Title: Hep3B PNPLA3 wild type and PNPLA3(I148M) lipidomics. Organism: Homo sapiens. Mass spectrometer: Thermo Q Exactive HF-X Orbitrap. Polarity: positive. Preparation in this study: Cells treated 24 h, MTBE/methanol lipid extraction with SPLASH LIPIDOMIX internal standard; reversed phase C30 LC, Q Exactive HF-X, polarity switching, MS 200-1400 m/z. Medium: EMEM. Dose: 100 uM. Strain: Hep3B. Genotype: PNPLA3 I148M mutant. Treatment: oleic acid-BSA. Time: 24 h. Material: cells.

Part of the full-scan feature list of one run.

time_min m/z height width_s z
19.24 717.6131 1.5e6 17 1
19.24 411.3616 1.1e6 4 -
19.24 772.6497 9.5e5 6 -
19.24 825.6157 7.1e5 5 -
19.24 311.2574 6.5e5 7 -
19.26 839.6518 4.4e6 11 -
19.26 725.6861 1.5e6 20 -
19.26 1681.4068 9.9e5 4 -
19.26 645.4880 8.4e5 4 -
19.26 509.3625 7.6e5 4 -
19.26 681.5950 6.6e5 44 -
19.27 1454.0088 4.8e6 10 1
19.27 683.6081 4.4e6 146 -
19.27 936.7421 2.8e6 4 1
19.27 1475.9864 1.9e6 9 1
19.27 603.4399 1.9e6 4 -
19.27 901.6472 1.7e6 4 1
19.27 467.3151 1.7e6 4 -
19.27 399.2518 1.1e6 6 -
19.27 441.2991 8.3e5 4 -
19.27 864.6513 7.1e5 9 -
19.27 512.3006 7.1e5 37 -
19.27 541.4500 5.6e5 9 -
19.29 885.6729 5.8e6 4 1
19.29 1250.1356 1.7e6 5 1
19.29 781.6128 1.5e6 4 1
19.29 671.5029 1.5e6 4 -
19.29 713.5498 1.3e6 4 1
19.29 739.5672 1.3e6 4 -
19.29 535.3777 1.2e6 4 -
19.29 659.5099 1.0e6 11 -
19.29 523.3781 8.2e5 4 -
19.29 625.5178 5.5e5 16 -
19.30 939.7406 1.6e6 4 1
19.30 1026.8122 1.4e6 4 1
19.30 1435.0265 9.0e5 7 -
19.30 619.5296 8.5e5 5 1
19.30 600.5065 6.9e5 5 -
19.32 975.7407 5.3e6 6 1
19.32 949.7257 4.8e6 4 1
19.32 945.8232 4.3e6 6 -
19.32 601.5187 2.8e6 14 1
19.32 991.7140 2.7e6 5 1
19.32 958.7849 2.4e6 10 1
19.32 965.6985 1.8e6 4 1
19.32 1017.7299 1.5e6 4 -
19.32 1052.8267 9.3e5 5 -
19.32 860.7323 9.1e5 6 -
19.32 787.6048 7.0e5 10 -
19.32 1028.9157 5.8e5 6 -
19.33 1023.8163 3.3e6 5 1
19.33 1001.7551 2.2e6 5 1
19.33 913.7245 1.2e6 5 1
19.33 1574.4273 8.1e5 4 -
19.33 605.5485 5.9e5 8 -
19.33 1407.0049 5.7e5 5 -
19.35 865.6658 3.1e6 7 1
19.35 900.7638 3.0e6 9 1
19.35 866.7787 2.2e6 6 1
19.35 1433.0211 2.1e6 12 1
19.35 886.7471 2.1e6 11 1
19.35 599.5026 1.6e6 10 -
19.35 887.7096 8.5e5 5 -
19.35 1223.1110 6.6e5 4 -
19.35 861.6943 6.5e5 5 -
19.36 813.6850 1.3e6 18 -
19.36 419.3152 1.2e6 137 -
19.36 686.6572 6.7e5 10 -
19.38 950.7793 5.1e6 7 -
19.38 1497.0506 3.9e6 8 1
19.38 603.5338 3.5e6 8 -
19.38 545.4559 2.7e6 10 1
19.38 438.3787 1.1e6 225 -
19.38 1672.4426 9.7e5 13 -
19.38 204.0976 6.7e5 15 -
19.39 915.6838 5.9e6 8 1
19.39 937.7786 3.9e6 7 1
19.39 1459.0345 2.8e6 8 1
19.39 785.6625 2.4e6 5 -
19.39 214.3753 2.4e6 14 -
19.39 1721.4637 2.2e6 6 1
19.39 902.6287 2.0e6 6 -
19.39 886.9835 1.9e6 5 -
19.39 895.6538 1.5e6 6 -
19.39 966.8090 1.4e6 14 -
19.39 903.6435 1.2e6 4 -
19.39 730.6596 1.2e6 185 -
19.39 878.7303 1.1e6 8 -
19.39 887.9729 1.1e6 4 -
19.39 223.6844 9.3e5 7 -
19.39 223.9349 7.0e5 5 -
19.39 507.4410 6.8e5 6 -
19.41 754.6918 6.7e6 5 1
19.41 665.6547 4.3e6 253 -
19.41 873.6931 4.1e6 5 1
19.41 274.2738 3.4e6 235 -
19.41 687.6303 3.1e6 116 -
19.41 811.6772 2.7e6 14 -
19.41 683.6564 2.7e6 89 -
19.41 523.4718 2.4e6 8 1
19.41 1771.4755 2.0e6 6 1
19.41 963.9055 2.0e6 103 -
19.41 912.7685 1.8e6 7 -
19.41 889.6664 1.8e6 5 -
19.41 700.6062 1.8e6 41 -
19.41 595.4713 1.7e6 6 -
19.41 535.4714 1.5e6 11 -
19.41 1695.4448 1.4e6 6 1
19.41 561.4871 1.2e6 12 -
19.41 339.2888 1.1e6 7 -
19.41 992.8264 9.9e5 13 -
19.41 1726.4141 9.8e5 6 1
19.41 223.6901 9.3e5 7 -
19.41 330.2636 6.0e5 14 -
19.42 549.4871 7.5e6 8 -
19.42 1797.4915 4.1e6 6 1
19.42 928.9893 3.9e6 5 -
19.42 912.6589 3.9e6 5 -
19.42 621.4877 3.4e6 5 1
19.42 649.5189 3.4e6 7 1
19.42 921.8595 2.8e6 5 -
19.42 702.6503 2.6e6 119 -
19.42 1747.4750 2.6e6 8 1
19.42 913.6488 2.6e6 5 -
19.42 930.0067 2.6e6 5 -
19.42 961.7971 2.5e6 5 -
19.42 904.7473 2.2e6 6 -
19.42 230.1948 1.5e6 5 -
19.42 701.6541 1.1e6 4 -
19.42 282.2787 1.0e6 27 -
19.42 701.5825 1.0e6 8 -
19.42 1753.4349 1.0e6 5 -
19.42 1804.4565 9.9e5 9 -
19.42 302.7898 8.8e5 8 -
19.42 290.2686 8.6e5 26 -
19.42 551.4972 8.5e5 8 -
19.42 1802.4402 8.0e5 4 -
19.42 234.0969 7.8e5 32 -
19.44 1823.5064 5.9e6 5 1
19.44 962.8142 3.4e6 6 1
19.44 623.5014 1.7e6 9 1
19.44 230.1879 1.5e6 6 -
19.44 1828.4624 1.4e6 5 1
19.44 1778.4430 1.2e6 8 -
19.44 778.7651 1.2e6 5 -
19.44 246.2424 1.1e6 10 -
19.44 1709.4548 1.0e6 5 1
19.44 615.4861 1.0e6 7 -
19.44 1032.8928 9.9e5 6 -
19.44 669.6244 8.8e5 5 -
19.44 659.5126 8.5e5 8 -
19.44 562.4907 7.9e5 7 -
19.45 827.6512 9.0e5 13 -
19.47 1850.5229 2.0e6 5 -
19.47 823.7554 1.8e6 4 -
19.47 602.5221 8.4e5 8 -
19.47 1486.0571 8.3e5 5 -
19.48 1022.8159 7.4e6 4 1
19.48 796.7382 5.4e6 5 1
19.48 658.5953 1.7e6 54 -
19.48 809.7334 1.6e6 14 -
19.50 967.7142 4.3e6 6 1
19.50 1565.4122 3.5e6 5 1
19.50 1002.8097 3.4e6 5 1
19.50 888.7628 3.0e6 9 1
19.50 1395.0068 1.7e6 8 1
19.50 887.7089 1.4e6 5 1
19.50 1548.3881 1.1e6 5 1
19.50 988.8295 1.1e6 4 -
19.50 647.5023 9.0e5 4 -
19.50 533.4559 8.3e5 6 -
19.50 527.4351 6.7e5 5 -
19.51 862.7480 1.2e6 14 1
19.51 913.7248 1.1e6 8 -
19.51 853.6670 1.0e6 5 -
19.51 504.0406 7.9e5 60 -
19.51 1876.5418 7.1e5 4 -
19.53 1421.0200 7.5e6 9 1
19.53 837.6928 2.7e6 11 1
19.53 968.9153 2.5e6 5 1
19.53 951.8832 2.3e6 5 1
19.53 369.3511 1.8e6 9 1
19.53 863.7095 1.8e6 8 1
19.53 993.7287 1.7e6 5 1
19.53 882.8070 1.7e6 6 1
19.53 812.6817 1.2e6 13 -
19.53 516.5134 1.1e6 5 -
19.53 563.5029 7.6e5 5 -
19.54 970.7853 8.5e6 5 1
19.54 977.7555 3.0e6 6 1
19.54 969.8349 2.1e6 22 -
19.54 383.3305 1.6e6 5 -
19.54 1451.9889 1.4e6 8 1
19.54 1403.9961 1.4e6 6 -
19.54 914.7789 9.7e5 5 -
19.54 672.5254 8.7e5 15 -
19.54 864.7605 8.6e5 7 -
19.56 1011.8213 9.8e5 6 -
19.56 996.8556 9.4e5 12 -
19.57 1430.0102 3.7e6 9 1
19.57 570.4573 2.1e6 333 -
19.57 984.8026 1.7e6 12 1
19.57 1025.8309 1.5e6 8 1
19.57 1267.1580 1.3e6 4 -
19.57 1250.1363 1.2e6 5 -
19.57 1712.4804 8.4e5 5 -
19.57 394.3523 8.1e5 42 -
19.57 686.6570 6.1e5 8 -
19.59 891.6834 8.4e6 6 1
19.59 926.7812 6.7e6 5 1
19.59 917.6981 5.9e6 8 1
19.59 571.4726 5.0e6 4 -
19.59 878.3114 2.3e6 5 -
19.59 912.7998 2.1e6 6 1
19.59 864.2821 1.6e6 4 -
19.59 1754.4468 1.5e6 4 1
19.59 628.4991 1.4e6 7 -
19.59 1404.9950 1.3e6 10 -
19.59 275.2770 7.4e5 15 -
19.59 217.9405 7.3e5 4 -
19.60 952.7960 7.8e6 6 1
19.60 1749.4904 7.4e6 4 1
19.60 1723.4748 5.4e6 5 1
19.60 1456.0252 3.0e6 7 1
19.60 625.5188 2.7e6 10 1
19.60 1697.4575 2.5e6 4 1
19.60 888.9724 2.4e6 5 -
19.60 904.6700 2.4e6 4 -
19.60 1728.4304 2.1e6 4 1
19.60 1781.4667 2.0e6 5 -
19.60 854.7306 1.8e6 6 -
19.60 719.6489 1.8e6 15 -
19.60 905.6854 1.7e6 4 -
19.60 1827.5309 1.5e6 5 -
19.60 889.9627 1.4e6 4 -
19.60 1266.1312 6.4e5 9 -
19.62 1775.5051 5.7e6 5 1
19.62 938.8150 2.5e6 5 1
19.62 224.1880 1.3e6 5 -
19.62 224.1942 1.3e6 5 -
19.62 224.4391 1.0e6 5 -
19.63 1000.8221 5.9e6 16 1
19.63 1801.5204 3.7e6 3 1
19.63 597.4872 3.4e6 6 1
19.63 651.5339 2.3e6 6 -
19.63 880.7460 2.2e6 7 -
19.63 637.6234 1.1e6 15 -
19.63 224.4445 8.2e5 6 -
19.65 927.7397 8.2e6 7 1
19.65 1699.4725 7.7e6 6 1
19.65 1673.4579 6.1e6 5 1
19.65 944.7172 2.1e6 3 -
19.65 1828.5419 1.8e6 3 -
19.66 1648.4458 2.9e6 5 -
19.68 841.6672 4.5e6 9 1
19.68 851.7525 3.3e6 7 -
19.69 1602.3819 3.6e6 5 1
19.69 813.9018 2.7e6 6 -
19.69 821.6676 2.4e6 4 -
19.69 205.1806 1.7e6 8 -
19.69 302.7886 1.4e6 10 -
19.69 205.4318 9.6e5 5 -
19.71 882.7535 7.7e6 5 1
19.71 1545.3960 5.0e6 5 1
19.71 815.6516 2.9e6 5 -
19.71 827.6591 2.5e6 12 -
19.71 861.7658 2.4e6 9 -
19.71 869.6882 1.7e6 5 -
19.71 205.4364 1.2e6 6 -
19.72 876.7629 6.1e6 8 1
19.72 1628.3981 3.7e6 9 1
19.72 773.6621 2.1e6 5 -
19.72 862.7835 1.9e6 6 1
19.72 205.1860 1.7e6 8 -
19.72 846.3080 1.6e6 6 -
19.74 867.6833 4.7e6 13 -
19.74 996.8007 3.8e6 3 -
19.74 211.6845 1.7e6 13 -
19.74 211.9406 1.6e6 7 -
19.74 211.9356 1.6e6 10 -
19.74 855.0214 1.4e6 10 -
19.74 1730.4419 1.4e6 14 1
19.74 820.3154 1.2e6 6 -
19.75 888.7966 3.0e6 10 -
19.75 1654.4141 3.0e6 14 1
19.75 839.5928 2.1e6 13 -
19.75 840.5841 1.6e6 9 -
19.75 556.4415 1.3e6 36 -
19.77 902.7807 7.5e6 12 1
19.77 1827.5346 3.5e6 4 1
19.77 943.7138 3.2e6 5 1
19.77 978.8106 3.1e6 5 1
19.77 1757.4608 2.9e6 5 -
19.77 829.7268 2.9e6 7 -
19.77 906.7604 2.7e6 5 -
19.78 846.8274 8.4e6 8 -
19.78 623.5028 6.8e6 5 -
19.78 1801.5212 5.1e6 4 1
19.80 1777.5183 8.1e6 6 1
19.80 917.6989 3.7e6 4 -
19.80 879.7349 3.7e6 10 -
19.80 597.4869 2.8e6 5 -
19.80 211.6900 1.8e6 12 -
19.80 889.8034 1.6e6 7 -
19.80 703.6551 1.5e6 25 -
19.81 1250.1340 4.1e6 4 1
19.81 1706.4417 2.4e6 9 1
19.81 968.8836 1.6e6 8 -
19.81 702.5356 1.1e6 9 -
19.83 868.6866 3.2e6 14 1
19.83 1680.4274 3.1e6 9 1
19.83 1267.1582 3.0e6 5 1
19.83 339.2892 2.0e6 9 -
19.83 614.4835 1.9e6 339 -
19.83 218.1885 1.4e6 8 -
19.83 218.1939 1.3e6 7 -
19.84 496.4203 9.8e5 9 -
19.86 946.8420 3.3e6 5 1
19.86 1637.4589 1.9e6 5 1
19.86 880.3549 1.8e6 9 -
19.86 799.6785 1.8e6 5 -
19.86 1732.4574 1.7e6 7 1
19.86 760.5824 1.7e6 5 -
19.86 865.2814 1.6e6 8 -
19.87 1729.5113 5.3e6 12 1
19.87 784.7289 1.6e6 4 -
19.89 928.7935 5.4e6 10 1
19.89 893.6989 4.9e6 9 1
19.89 855.7416 2.6e6 12 1
19.89 986.8170 2.4e6 5 -
19.90 984.8766 7.6e6 117 1
19.90 1754.5231 6.7e6 7 -
19.90 954.8120 4.4e6 5 1
19.90 919.7124 4.1e6 4 1
19.90 888.7632 3.8e6 3 -
19.90 627.5344 3.3e6 6 1
19.90 920.8255 2.5e6 7 -
19.90 1756.5313 1.9e6 3 -
19.90 1423.0364 1.7e6 11 -
19.90 482.4044 1.2e6 13 -
19.90 224.6922 1.2e6 4 -
19.92 1449.0503 6.0e6 13 1
19.92 703.6255 5.8e6 253 1
19.92 665.5979 4.2e6 125 -
19.92 960.8011 3.1e6 18 -
19.92 1781.5440 2.5e6 3 -
19.92 963.9057 2.0e6 17 -
19.92 882.7612 1.9e6 7 -
19.93 599.5027 7.6e6 8 1
19.93 969.7289 6.5e6 7 1
19.93 1004.8270 5.9e6 5 1
19.93 989.8300 2.7e6 6 -
19.93 684.6111 2.5e6 114 -
19.93 313.3210 1.8e6 24 -
19.93 949.3492 1.4e6 5 -
19.95 953.8120 3.1e6 7 -
19.95 964.8242 2.8e6 18 -
19.95 237.2025 2.1e6 5 -
19.95 839.7882 1.0e6 10 -
19.96 931.7725 5.3e6 5 1
19.96 957.4052 3.8e6 5 -
19.96 940.3112 3.7e6 5 -
19.96 990.8444 3.6e6 5 1
19.96 237.1955 2.8e6 5 -
19.96 237.4465 1.8e6 5 -
19.96 1665.4796 1.8e6 12 -
19.96 237.4530 1.8e6 5 -
19.98 1739.5059 8.0e6 6 1
19.98 535.4717 6.5e6 8 1
19.98 214.3747 5.8e6 5 -
19.98 1791.5378 5.4e6 6 1
19.98 623.5028 5.1e6 6 1
19.98 905.7569 4.9e6 6 1
19.98 979.8156 4.4e6 5 -
19.98 589.5181 4.4e6 10 1
19.98 1651.4756 2.9e6 5 -
19.98 230.6981 2.0e6 5 -
19.98 230.9430 1.7e6 4 -
19.99 1777.5217 7.6e6 8 1
19.99 563.5029 6.5e6 6 1
19.99 943.7142 5.4e6 6 1
19.99 1713.4898 5.1e6 4 1
19.99 509.4558 2.4e6 5 -
19.99 230.6921 1.9e6 5 -
19.99 1679.4968 1.6e6 5 -
20.01 561.4873 5.9e6 8 1
20.01 1689.4897 5.1e6 7 1
20.01 551.5031 4.7e6 5 1
20.01 1752.5091 4.6e6 7 -
20.01 1663.4763 2.8e6 9 1
20.01 890.7798 2.8e6 13 -
20.01 813.6917 2.3e6 6 -
20.01 1478.0770 2.2e6 11 -
20.01 1625.4590 1.9e6 5 1
20.01 729.6559 1.9e6 19 -
20.02 839.7095 4.4e6 8 1
20.02 901.7278 3.3e6 5 1
20.02 1652.4767 2.7e6 5 1
20.02 537.4874 2.1e6 4 -
20.02 1459.0442 1.9e6 13 -
